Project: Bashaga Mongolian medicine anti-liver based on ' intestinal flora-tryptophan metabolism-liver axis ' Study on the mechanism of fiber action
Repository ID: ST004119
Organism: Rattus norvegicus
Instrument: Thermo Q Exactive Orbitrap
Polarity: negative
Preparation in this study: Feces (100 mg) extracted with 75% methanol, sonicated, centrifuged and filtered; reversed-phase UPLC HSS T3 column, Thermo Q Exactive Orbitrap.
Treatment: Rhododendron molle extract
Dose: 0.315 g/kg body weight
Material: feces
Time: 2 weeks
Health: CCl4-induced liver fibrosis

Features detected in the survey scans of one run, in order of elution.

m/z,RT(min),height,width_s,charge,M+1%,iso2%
966.5739,10.32,1.0e5,19,1,41,-
515.2467,10.32,7.2e4,9,-,-,-
454.3981,10.32,7.0e4,43,-,-,-
573.2888,10.32,5.8e4,11,-,-,-
347.2232,10.32,4.5e4,13,-,-,-
763.5360,10.32,3.9e4,43,-,-,-
539.3022,10.32,3.6e4,28,-,-,-
563.4312,10.32,3.5e4,28,-,-,-
142.9949,10.32,3.3e4,15,-,-,-
520.9087,10.32,3.3e4,28,-,-,-
491.3198,10.32,3.2e4,47,-,-,-
132.9222,10.35,5.4e5,35,-,-,-
509.2882,10.35,4.7e5,9,-,-,-
434.2908,10.35,4.6e5,9,-,-,-
356.1295,10.35,3.1e5,15,1,23,-
473.3632,10.35,2.4e5,9,1,29,-
346.1006,10.35,2.2e5,9,-,-,-
339.1265,10.35,1.9e5,11,-,-,-
412.1045,10.35,1.9e5,9,1,29,-
217.8532,10.35,1.6e5,43,-,-,-
325.1322,10.35,1.6e5,13,-,-,-
540.2165,10.35,1.2e5,15,-,-,-
497.2937,10.35,1.0e5,30,-,-,-
814.5573,10.35,9.8e4,13,-,-,-
495.0392,10.35,8.4e4,6,-,-,-
538.3310,10.35,7.9e4,9,-,-,-
163.9124,10.35,6.3e4,17,-,-,-
552.3670,10.35,6.0e4,11,-,-,-
511.2727,10.35,4.6e4,30,-,-,-
331.0251,10.35,4.1e4,11,-,-,-
257.8562,10.35,3.9e4,45,-,-,-
138.0185,10.35,3.8e4,17,-,-,-
115.9150,10.39,9.2e4,54,-,-,-
212.9101,10.39,6.7e4,36,-,-,-
274.8853,10.39,6.2e4,36,-,-,-
195.1382,10.39,4.0e4,39,-,-,-
140.9793,10.39,3.8e4,11,-,-,-
536.4034,10.39,3.7e4,32,-,-,-
142.0398,10.39,3.2e4,45,-,-,-
216.8531,10.42,6.3e5,49,-,-,-
